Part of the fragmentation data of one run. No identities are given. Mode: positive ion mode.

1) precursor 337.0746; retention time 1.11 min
80.9484=56
84.9606=59
98.9804=48
101.0602=173
206.9294=71
224.9425=81
248.0214=62
250.9422=64
282.9247=66
297.8779=63
299.0648=92
315.8899=129
333.9655=74
337.0740=999

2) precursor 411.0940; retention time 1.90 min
90.9775=89
182.1310=62
366.8744=69
411.0933=999

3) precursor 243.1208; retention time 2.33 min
105.0348=46
112.0515=35
113.0609=39
125.1474=34
141.0112=36
145.9154=32
162.0091=37
179.0044=61
180.1408=34
197.0123=671
198.0191=50
215.0226=245
220.9950=49
243.1206=999

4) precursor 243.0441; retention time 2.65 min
84.9606=52
105.0344=59
162.0085=32
179.0020=34
185.0247=47
197.0125=999
198.0177=43
215.0229=362
219.2337=35
220.0310=47
220.9957=52

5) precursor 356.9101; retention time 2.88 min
80.9488=70
90.9768=999
193.9172=52
220.9345=806
221.9406=79
288.9264=330

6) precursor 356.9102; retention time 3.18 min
82.9457=49
90.9767=999
104.9597=38
220.9349=652
288.9265=211
350.0047=41
351.7284=39

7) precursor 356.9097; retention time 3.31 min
80.9487=37
90.9767=999
220.9350=696
227.9407=36
288.9260=212
333.2868=35
341.7562=39

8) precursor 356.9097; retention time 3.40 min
83.9663=37
85.1163=39
90.9768=999
132.0988=41
203.8418=49
220.9348=738
288.9225=323
316.8868=46

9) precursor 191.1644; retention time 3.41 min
100.0251=60
101.0606=35
105.0712=174
105.9631=361
107.9599=260
116.9663=351
123.9660=46
128.0193=999
129.0217=126
133.0650=619
139.9824=577
140.0313=69
146.0317=193
149.9544=41
154.9710=39
164.0723=70
165.0638=759
167.9771=793
168.0266=57
168.9810=126
169.9621=48
169.9763=50

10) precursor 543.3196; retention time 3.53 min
142.1246=91
160.1334=999
161.1393=111
410.2146=32
543.3196=122

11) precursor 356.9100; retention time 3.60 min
80.9486=59
90.9768=999
148.9486=32
220.9351=679
257.7267=36
288.9218=291
294.2043=37

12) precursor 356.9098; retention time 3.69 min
90.9768=999
124.0882=50
131.0563=38
194.2001=33
202.1094=45
220.9350=772
221.1111=34
240.7731=34
288.9221=344
309.9081=39

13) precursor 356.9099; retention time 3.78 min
90.9768=999
110.1217=32
220.9346=787
243.1505=36
264.9738=32
288.9217=276
305.2843=35
336.1551=36

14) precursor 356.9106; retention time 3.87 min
90.9768=999
100.1373=31
213.8720=38
220.9349=879
288.9209=397

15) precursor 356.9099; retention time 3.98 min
90.9767=999
177.7923=33
181.0071=38
188.2028=32
220.9348=883
288.9211=329
308.6698=31

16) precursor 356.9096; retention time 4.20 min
80.9483=31
90.9768=999
220.9347=763
246.9413=36
288.9226=333
340.3274=37

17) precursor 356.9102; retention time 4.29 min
80.9483=37
90.9768=999
220.9350=750
288.9213=251

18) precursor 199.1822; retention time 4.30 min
81.0707=64
88.9686=169
90.9485=58
90.9776=100
100.0758=266
107.9517=93
114.9728=80
125.0042=92
125.9611=166
128.9509=999
131.9746=306
135.9455=355
146.9616=637
149.9849=156
153.9566=193
158.1562=96
158.9618=329
159.9706=118
176.9720=136
177.9590=79
177.9823=68
199.1808=381

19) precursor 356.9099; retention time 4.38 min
80.9488=38
90.9767=999
220.9349=721
287.8930=32
288.9226=304
309.7173=32

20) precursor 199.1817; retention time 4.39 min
81.0710=81
88.9685=272
90.9777=101
100.0758=273
107.9516=129
115.9808=91
117.9608=74
125.0042=152
125.9616=165
128.9509=999
131.9744=325
135.9455=377
146.9615=899
149.9855=143
153.9564=306
155.9769=99
158.1564=103
158.9614=354
176.9747=160
177.9586=72
177.9821=131
199.1804=333

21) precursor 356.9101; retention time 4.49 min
90.9768=999
220.9350=687
288.9265=225

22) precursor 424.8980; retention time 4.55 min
80.9488=44
90.9768=999
99.0060=51
169.8037=45
220.9351=780
221.9400=47
232.9311=92
250.9419=56
288.9226=558

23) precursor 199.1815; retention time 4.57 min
81.0712=76
88.9697=220
90.9782=95
100.0771=303
107.9521=83
114.9730=106
115.9808=75
117.9603=50
125.0047=85
125.9630=135
128.9529=999
131.9763=296
135.9477=330
146.9638=635
149.9875=145
153.9586=260
158.1556=48
158.9642=359
159.9705=67
176.9749=177
177.9830=104
199.1844=313

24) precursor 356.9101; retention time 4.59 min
80.9486=55
90.9767=999
124.0886=48
220.9350=787
288.9213=350
315.1571=35

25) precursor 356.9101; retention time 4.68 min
90.9768=999
220.9349=736
288.9218=263
309.9063=32

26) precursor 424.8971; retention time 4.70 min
90.9767=999
101.0607=46
148.8118=38
220.9347=794
221.9390=59
288.9219=390

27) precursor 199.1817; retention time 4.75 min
88.9686=214
90.9776=178
100.0758=323
114.0561=46
114.9725=74
117.9608=88
125.0037=46
125.9625=117
128.9508=999
131.9760=272
135.9454=349
146.9613=587
149.9868=111
153.9562=237
155.9758=83
158.1564=100
158.9615=341
159.9715=88
176.9740=121
177.9583=51
177.9822=86
199.1806=411

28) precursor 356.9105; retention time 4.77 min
90.9768=999
124.0877=42
184.2057=32
220.9350=745
288.9223=314

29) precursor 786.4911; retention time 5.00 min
86.0974=103
125.0008=34
137.0599=125
184.0735=999
277.1799=157
295.1950=74
306.2788=809
307.2817=191
320.2271=31
645.4839=89

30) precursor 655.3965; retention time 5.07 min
83.0863=57
95.0862=47
134.9819=392
135.0816=50
243.8723=44
266.0908=49
543.4030=999
544.4025=327

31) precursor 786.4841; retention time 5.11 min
86.0966=91
125.0015=51
137.0597=122
184.0735=999
185.0795=46
277.1794=148
295.1946=49
306.2788=467
307.2816=114
613.4607=57
645.4739=77

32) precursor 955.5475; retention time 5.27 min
335.2641=81
513.1793=474
514.1938=233
515.1844=73
523.1730=236
524.1755=84
525.1758=103
551.1998=232
555.1867=789
556.1998=290
557.1953=74
572.1916=433
573.1924=405
617.2328=86
627.2092=999
628.2139=537
629.2236=101
645.2183=554
646.2241=353
647.2312=119
677.2451=398
678.2625=280

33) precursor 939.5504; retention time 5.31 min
497.1786=213
498.1971=99
513.1830=30
524.1765=40
555.2000=111
556.1960=982
557.1979=476
558.1993=177
569.2084=80
570.2191=44
572.1978=30
597.2103=93
627.2200=78
629.2244=999
630.2273=499
631.2252=167
645.2251=71
661.2512=235
662.2466=167
663.2506=80

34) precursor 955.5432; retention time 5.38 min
513.1783=596
514.1772=307
515.1854=113
523.1738=373
524.1768=234
525.1840=125
551.2010=143
555.1880=999
556.1909=519
557.2012=138
572.1898=571
573.1959=331
574.2064=120
617.2339=101
627.2094=856
628.2127=517
645.2204=641
646.2227=361
647.2305=116
677.2479=345
678.2494=220
679.2632=95

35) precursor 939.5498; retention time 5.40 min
497.1824=170
498.1876=98
513.1769=50
524.1793=59
525.1835=41
555.1854=75
556.1960=974
557.1985=557
558.1968=164
569.2043=78
570.2067=55
597.1987=54
598.2165=46
617.2401=38
627.2070=53
629.2253=999
630.2280=565
631.2256=178
645.2355=53
661.2518=203
662.2527=129
663.2418=60

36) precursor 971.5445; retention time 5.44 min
76.0006=34
77.8700=35
544.2012=41
559.1946=171
560.1949=47
571.1946=147
572.1934=80
573.1755=143
588.1868=660
589.1910=458
590.2080=189
598.9803=40
606.2062=54
643.2187=147
661.2162=999
662.2174=580
663.1418=41
663.2288=271
685.2839=44
693.2601=206
694.2509=147
695.2596=48

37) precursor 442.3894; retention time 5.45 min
116.0716=10
148.9655=10
157.0090=10
169.0278=11
184.0745=17
184.2091=75
184.8912=15
256.2271=197
257.2337=13
302.2377=64
313.2796=50
314.2801=10
337.9933=10
370.3685=202
371.3706=73
430.4517=10
442.3892=999

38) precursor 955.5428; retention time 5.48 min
513.1775=567
514.1775=306
515.1779=118
523.1755=330
524.1779=170
525.1699=93
551.1922=121
555.1878=999
556.1909=497
557.1910=136
572.1904=543
573.1953=323
574.1929=107
609.1998=96
627.2098=858
628.2117=447
629.2103=175
645.2192=585
646.2220=352
647.2214=94
677.2466=326
678.2487=200

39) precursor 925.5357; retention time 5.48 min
184.0737=149
497.1802=175
498.1877=58
556.1964=999
557.1995=364
558.1951=155
569.2146=113
570.2189=31
571.2418=123
587.2250=32
629.2258=808
630.2275=481
631.2278=169
647.2370=143
648.2428=32

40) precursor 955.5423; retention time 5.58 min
513.1775=637
514.1792=312
523.1758=346
524.1777=212
525.1849=116
551.1910=146
555.1883=999
556.1909=558
557.1885=145
572.1912=572
573.1949=406
574.1968=125
609.1971=91
617.2255=137
627.2098=883
628.2123=511
629.2104=157
645.2202=655
646.2233=400
647.2229=124
677.2461=458
678.2477=229

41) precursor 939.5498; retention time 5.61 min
497.1821=166
498.1841=74
524.1666=45
556.1964=999
557.1986=512
558.1978=148
569.2043=75
570.2050=42
597.2018=46
629.2253=914
630.2278=527
631.2267=158
645.2263=39
661.2517=150
662.2540=97
663.2466=41

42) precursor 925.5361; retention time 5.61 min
104.1082=79
184.0761=75
305.9799=118
497.1818=182
498.1941=79
525.2229=89
526.2200=49
543.2346=51
556.1967=999
557.1987=521
558.1979=173
560.2286=85
569.2150=80
570.2136=50
587.2199=51
588.2292=51
597.2106=51
629.2255=849
630.2274=537
631.2249=157
647.2339=101
648.2480=75

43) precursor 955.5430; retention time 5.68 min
513.1771=729
514.1790=362
523.1753=417
524.1782=219
525.1831=125
551.1917=154
555.1881=999
556.1909=577
557.1877=172
572.1910=552
573.1939=348
574.1963=126
609.1986=96
617.2256=121
627.2094=991
628.2120=545
629.2102=182
645.2195=729
646.2225=395
647.2226=135
677.2464=429
678.2485=280

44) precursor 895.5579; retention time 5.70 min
227.1181=346
228.1251=146
240.1256=229
242.1414=343
243.1490=404
255.1492=671
256.1535=146
273.0867=179
293.1649=164
346.1918=109
357.1095=138
375.1188=287
388.2034=222
567.2247=306
568.2275=129
569.2183=146
575.2530=118
585.2354=229
599.2510=999
600.2535=399
617.2610=585
618.2646=254

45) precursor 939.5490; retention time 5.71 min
497.1820=167
498.1845=79
524.1663=43
556.1962=999
557.1986=507
558.1971=150
569.2041=78
570.2069=41
587.2130=31
597.2012=46
629.2251=747
630.2278=438
631.2260=125
661.2513=112
662.2545=72

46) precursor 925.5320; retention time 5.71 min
525.2139=893
526.2170=805
527.2132=417
528.2045=148
543.2240=633
544.2267=492
545.2241=255
555.1879=339
556.1947=999
557.1967=526
558.1975=172
560.2273=390
561.2332=180
587.2148=425
588.2175=354
589.2135=174
629.2244=844
630.2271=514
631.2252=166
646.2284=389
647.2311=433
648.2327=269

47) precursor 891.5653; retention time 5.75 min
89.0604=46
165.0916=39
243.1161=153
269.1331=42
295.1111=41
342.3686=36
371.1814=53
535.2326=280
536.2446=67
540.2438=61
553.2448=999
554.2476=443
581.2384=295
582.2531=151
606.7327=44
606.8538=38
611.2642=151
612.2576=244
613.2640=424
614.2763=160

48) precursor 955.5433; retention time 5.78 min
513.1773=617
514.1786=320
523.1550=390
524.1577=202
525.1662=98
551.1935=117
555.1882=999
556.1905=523
557.1894=150
572.1910=485
573.1943=331
574.1942=102
609.1990=84
617.2258=84
627.2098=839
628.2122=499
629.2104=130
645.2200=602
646.2230=322
647.2220=106
677.2469=333
678.2499=222

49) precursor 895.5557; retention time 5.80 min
227.1181=470
228.1277=153
240.1265=262
242.1415=999
243.1479=410
255.1496=650
256.1577=111
273.0920=122
275.2050=145
293.1690=140
357.1162=141
375.1185=216
511.1719=141
553.1832=105
569.2148=144
585.2358=287
586.2456=106
599.2507=878
600.2557=330
617.2606=575
618.2400=391
619.2501=142

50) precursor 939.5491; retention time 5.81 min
497.1816=184
498.1853=82
524.1675=47
556.1962=999
557.1989=494
558.1971=150
569.2047=82
570.2075=40
597.1998=47
629.2254=744
630.2277=403
631.2271=117
661.2518=144
662.2546=84

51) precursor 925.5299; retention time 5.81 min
525.2137=999
526.2162=846
527.2134=464
528.2059=108
543.2240=620
544.2269=528
545.2253=298
555.1884=343
556.1922=446
557.1920=241
559.2180=92
560.2261=273
561.2269=134
587.2146=363
588.2170=363
589.2155=195
628.2173=85
629.2240=311
630.2256=180
646.2275=334
647.2306=373
648.2305=216

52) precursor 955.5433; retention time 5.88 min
513.1773=668
514.1785=310
515.1765=93
523.1556=418
524.1579=218
525.1661=75
551.1923=117
555.1882=999
556.1907=483
557.1890=156
572.1909=510
573.1945=317
574.1946=116
609.1982=84
627.2096=707
628.2120=405
629.2119=121
645.2200=463
646.2231=278
647.2200=85
677.2465=242
678.2498=148

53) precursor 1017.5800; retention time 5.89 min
95.0862=54
107.0866=41
134.9821=446
333.2083=44
445.1988=75
517.2318=124
539.2131=43
585.2149=47
595.4735=266
596.4714=198
599.2354=50
600.2451=51
632.2519=50
643.2161=999
644.2218=582
675.2426=682
676.2499=309
707.2828=59
707.4769=186
708.4785=51
985.5778=207
986.5914=62

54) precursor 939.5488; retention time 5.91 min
497.1814=171
498.1850=84
524.1662=59
556.1960=999
557.1985=555
558.1975=151
569.2042=79
570.2071=46
597.2009=49
598.2043=34
629.2250=845
630.2275=491
631.2260=155
661.2515=174
662.2551=97
663.2476=41

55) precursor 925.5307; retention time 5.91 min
443.2056=104
525.2139=999
526.2166=917
527.2141=479
543.2236=689
544.2263=571
545.2264=261
555.1875=361
556.1930=668
557.1939=372
559.2230=100
560.2278=377
561.2281=185
587.2142=411
588.2170=370
589.2144=169
602.2373=115
629.2234=502
630.2276=339
646.2282=412
647.2302=449
648.2289=233

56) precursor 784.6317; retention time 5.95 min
81.0711=40
93.0712=36
94.0664=53
95.0868=39
107.0870=32
119.0873=32
121.1029=46
124.0889=70
245.2311=40
250.2577=76
262.2579=999
263.2563=209
280.2687=69
342.3372=36
586.5561=164
587.5598=84
588.5696=49
604.5667=76
605.5712=37

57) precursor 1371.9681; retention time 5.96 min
327.0783=65
383.1412=252
384.1443=84
439.2036=529
440.2073=232
441.2108=45
495.2661=999
496.2695=517
497.2722=97
551.3288=439
552.3312=235
553.3360=49
607.3918=401
608.3948=245
609.3972=63
663.4543=561
664.4578=412
665.4598=98
708.5119=68
709.5162=45

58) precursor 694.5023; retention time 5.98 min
89.0603=35
117.0926=33
327.0838=124
383.1414=333
384.1503=83
439.2038=612
440.2068=197
495.2662=999
496.2690=319
551.3282=505
552.3356=202
597.4879=32
607.3907=654
608.3958=238
609.4118=35
663.4549=453
664.4600=252

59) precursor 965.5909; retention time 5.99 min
372.1706=413
373.1803=128
390.1816=568
391.1935=190
404.1975=999
405.2014=303
501.2136=124
502.2255=154
503.2323=152
545.2238=71
547.2439=186
591.2330=141
594.2571=67
622.2556=199
623.2495=398
624.2638=67
637.2687=305
640.2608=116
655.2805=235
901.5603=167
902.5554=106
933.5796=105

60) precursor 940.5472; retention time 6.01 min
279.0966=50
497.1806=172
498.1850=179
499.1925=60
524.1837=55
555.1917=33
556.1963=999
557.1976=885
558.1969=468
559.1967=83
569.2147=67
570.2167=62
571.2186=53
598.2136=50
617.2279=33
629.2258=661
630.2274=761
631.2250=330
632.2399=65
661.2486=120
662.2535=171
663.2464=137

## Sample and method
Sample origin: Zea mays with Bacillus subtilis
MS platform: Q-Exactive
Preparation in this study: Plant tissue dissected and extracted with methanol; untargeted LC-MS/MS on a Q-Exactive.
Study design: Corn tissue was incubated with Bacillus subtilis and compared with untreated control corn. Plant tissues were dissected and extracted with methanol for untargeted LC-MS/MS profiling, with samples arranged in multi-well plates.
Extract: methanol
Treatment: Bacillus subtilis inoculation
Material: corn plant tissue
Title: Corn-Bacillus Interaction V
